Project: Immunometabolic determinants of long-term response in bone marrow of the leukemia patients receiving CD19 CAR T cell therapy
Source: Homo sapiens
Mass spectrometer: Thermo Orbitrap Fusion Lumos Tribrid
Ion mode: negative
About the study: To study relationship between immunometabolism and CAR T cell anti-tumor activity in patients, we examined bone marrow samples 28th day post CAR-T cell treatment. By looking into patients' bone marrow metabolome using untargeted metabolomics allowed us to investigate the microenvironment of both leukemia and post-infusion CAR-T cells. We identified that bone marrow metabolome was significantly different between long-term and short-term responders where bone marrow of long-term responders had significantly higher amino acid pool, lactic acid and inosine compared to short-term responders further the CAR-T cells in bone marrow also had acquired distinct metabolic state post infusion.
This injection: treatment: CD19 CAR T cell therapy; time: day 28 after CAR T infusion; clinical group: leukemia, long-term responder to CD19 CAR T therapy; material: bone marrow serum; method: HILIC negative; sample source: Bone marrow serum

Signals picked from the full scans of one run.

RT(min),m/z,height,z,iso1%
7.32,140.7870,3.8e5,-,-
7.32,442.0689,3.2e5,-,-
7.32,360.0656,3.1e5,-,-
7.32,278.0625,1.9e5,-,-
7.32,606.0756,1.1e5,-,-
7.33,280.9786,2.8e5,-,-
7.33,162.0491,2.4e5,-,-
7.34,157.0120,3.1e5,-,-
7.35,116.9725,6.1e5,-,-
7.35,141.2470,4.3e5,-,-
7.35,253.0305,4.3e5,-,-
7.35,362.9819,3.2e5,-,-
7.35,142.8324,2.4e5,-,-
7.35,97.0268,1.4e5,-,-
7.36,455.0138,9.2e5,-,-
7.36,537.0169,5.6e5,-,-
7.36,335.0337,4.7e5,-,-
7.36,209.0043,4.4e5,-,-
7.36,417.0373,3.9e5,-,-
7.36,82.0032,3.6e5,-,-
7.36,76.2571,3.6e5,-,-
7.36,139.2352,2.2e5,-,-
7.36,619.0219,2.1e5,-,-
7.37,139.0264,6.5e5,-,-
7.37,70.3378,4.6e5,-,-
7.37,76.2557,4.5e5,-,-
7.37,96.7564,4.2e5,-,-
7.37,96.7583,3.2e5,-,-
7.37,319.0384,3.1e5,-,-
7.37,499.0402,2.4e5,-,-
7.37,79.4495,2.1e5,-,-
7.37,117.2573,2.0e5,-,-
7.37,117.2596,1.8e5,-,-
7.37,444.9857,1.5e5,-,-
7.38,483.0447,1.7e5,-,-
7.38,107.0351,1.3e5,-,-
7.39,206.0104,9.9e5,-,-
7.39,155.0326,5.3e5,-,-
7.39,401.0413,2.7e5,-,-
7.39,534.0226,1.9e5,-,-
7.39,99.0063,1.8e5,-,-
7.41,305.0395,1.1e6,-,-
7.41,238.0932,1.1e6,1,13
7.41,223.0301,8.6e5,-,-
7.41,403.0834,4.3e5,-,-
7.41,201.0380,3.7e5,-,-
7.41,343.0620,1.6e5,-,-
7.41,473.3309,1.4e5,-,-
7.41,99.0087,8.1e4,-,-
7.42,116.0353,1.3e5,-,-
7.42,198.0385,1.1e5,-,-
7.43,304.1853,1.6e5,-,-
7.43,358.9948,1.2e5,-,-
7.44,123.1155,8.3e4,-,-
7.45,293.0491,2.8e5,-,-
7.45,146.0455,9.1e4,-,-
7.46,375.1790,7.2e4,-,-
7.46,357.1090,6.5e4,-,-
7.47,374.0447,4.1e5,-,-
7.47,456.0480,3.3e5,-,-
7.47,538.0513,1.6e5,-,-
7.47,201.0200,9.0e4,-,-
7.47,139.2358,7.3e4,-,-
7.48,179.0382,5.6e5,-,-
7.48,308.0987,5.1e5,1,14
7.48,292.0415,3.3e5,-,-
7.48,276.9917,1.6e5,-,-
7.48,416.1427,1.1e5,-,-
7.48,279.0599,7.3e4,-,-
7.48,213.0129,6.8e4,-,-
7.50,272.0690,1.8e5,-,-
7.50,390.0388,1.8e5,-,-
7.50,294.0512,1.4e5,-,-
7.50,114.0560,1.2e5,-,-
7.50,472.0416,9.3e4,-,-
7.50,143.0261,8.7e5,1,8
7.50,117.0194,8.6e5,-,-
7.50,391.0451,7.1e5,1,10
7.50,123.0485,7.0e5,1,7
7.50,473.0482,4.1e5,1,15
7.50,475.0579,3.7e5,-,-
7.50,555.0513,1.8e5,1,24
7.50,221.0044,7.6e4,-,-
7.51,260.0234,2.3e5,-,-
7.51,282.0053,1.1e5,-,-
7.51,637.0552,8.6e4,-,-
7.52,180.0336,3.6e5,-,-
7.53,179.0381,6.2e5,-,-
7.53,253.0930,2.1e5,-,-
7.53,262.0367,1.4e5,-,-
7.53,235.1214,1.3e5,1,19
7.54,119.0350,5.5e5,-,-
7.54,715.0396,2.1e5,1,22
7.54,373.0106,1.4e5,-,-
7.54,321.0803,1.1e5,-,-
7.54,201.0380,1.0e5,-,-
7.54,352.2130,9.5e4,1,25
7.54,455.0140,8.5e4,-,-
7.54,223.0823,8.0e4,-,-
7.55,73.0296,5.9e5,-,-
7.55,633.0365,5.8e5,1,19
7.55,129.0557,1.9e5,-,-
7.55,358.9951,1.4e5,-,-
7.55,444.9853,7.5e4,-,-
7.56,440.9982,1.3e5,-,-
7.56,362.9819,1.2e5,-,-
7.57,121.0296,1.9e5,-,-
7.57,276.9917,1.9e5,-,-
7.57,348.0655,1.4e5,-,-
7.57,201.0200,1.4e5,-,-
7.57,430.0686,1.2e5,-,-
7.57,512.0717,7.4e4,-,-
7.58,194.9886,1.0e6,1,5
7.58,102.0560,6.1e5,-,-
7.58,184.0591,4.4e5,-,-
7.58,94.9806,2.3e5,-,-
7.58,222.0302,1.8e5,-,-
7.58,221.1547,1.7e5,1,19
7.58,177.0405,1.5e5,-,-
7.58,219.0151,7.9e4,-,-
7.59,196.0614,2.1e5,1,10
7.59,145.0504,9.9e4,-,-
7.60,389.0354,8.3e5,1,14
7.60,143.0261,3.4e5,-,-
7.60,120.0381,2.9e5,-,-
7.60,102.0275,2.8e5,-,-
7.60,473.0481,2.5e5,-,-
7.60,472.0421,6.7e4,-,-
7.61,203.0475,1.2e6,-,-
7.61,309.0420,1.0e6,-,-
7.61,265.0780,9.0e5,-,-
7.61,287.0600,6.6e5,-,-
7.61,215.0327,5.0e5,-,-
7.61,391.0451,4.1e5,-,-
7.61,105.0193,2.0e5,-,-
7.61,129.0556,1.7e5,-,-
7.61,217.0298,1.7e5,-,-
7.62,221.0044,3.1e5,-,-
7.62,303.0075,1.9e5,-,-
7.62,385.0106,1.0e5,-,-
7.62,199.0224,7.6e4,-,-
7.62,467.0137,7.0e4,-,-
7.63,127.0013,4.0e5,-,-
7.63,280.9974,1.6e5,-,-
7.63,187.0724,1.1e5,-,-
7.64,551.0330,6.9e5,-,-
7.64,119.0349,3.5e5,-,-
7.64,201.0200,1.1e5,-,-
7.64,178.2964,1.1e5,-,-
7.65,87.0087,4.1e5,1,5
7.65,143.9912,2.6e5,-,-
7.65,633.0366,2.4e5,-,-
7.65,303.0339,1.1e5,-,-
7.66,323.0445,2.7e5,1,17
7.67,132.0666,9.8e4,-,-
7.67,444.9852,9.0e4,-,-
7.68,199.9693,6.9e5,1,3
7.68,221.9512,3.2e5,-,-
7.68,303.9545,2.6e5,-,-
7.68,385.9577,1.5e5,-,-
7.68,261.0286,1.2e5,-,-
7.68,467.9609,8.7e4,-,-
7.68,101.0020,8.3e4,-,-
7.69,156.9909,9.6e4,-,-
7.69,139.1108,8.4e4,-,-
7.70,145.0505,1.3e5,-,-
7.70,167.0325,8.3e4,-,-
7.70,249.0356,6.7e4,-,-
7.71,185.0568,1.8e5,-,-
7.71,371.0449,8.7e4,-,-
7.72,94.9806,2.3e5,-,-
7.72,283.0798,1.9e5,1,20
7.72,154.9962,1.0e5,-,-
7.73,115.0513,3.4e5,-,-
7.73,197.0544,2.3e5,-,-
7.73,287.0522,1.0e5,-,-
7.73,443.0640,9.1e4,-,-
7.73,361.0607,8.7e4,-,-
7.78,201.1245,6.9e4,-,-
7.80,158.9391,1.8e5,-,-
7.80,362.9819,1.2e5,-,-
7.82,404.2132,9.1e4,2,49
7.84,213.0171,1.2e5,-,-
7.85,280.9787,8.7e4,-,-
7.85,345.0157,7.2e4,-,-
7.86,248.9604,1.5e5,-,-
7.86,116.9724,2.7e5,-,-
7.88,358.9463,2.0e5,-,-
7.89,440.9494,1.4e5,1,15
7.89,118.9695,9.7e4,-,-
7.89,119.9469,7.1e4,-,-
7.90,146.9659,3.8e5,-,-
7.90,197.9632,1.6e5,-,-
7.90,292.8915,1.4e5,-,-
7.90,276.9430,1.2e5,-,-
7.90,314.9281,1.2e5,1,18
7.90,522.9526,7.6e4,-,-
7.90,174.0020,7.5e4,-,-
7.91,254.9611,2.5e5,-,-
7.92,319.0672,1.2e5,1,13
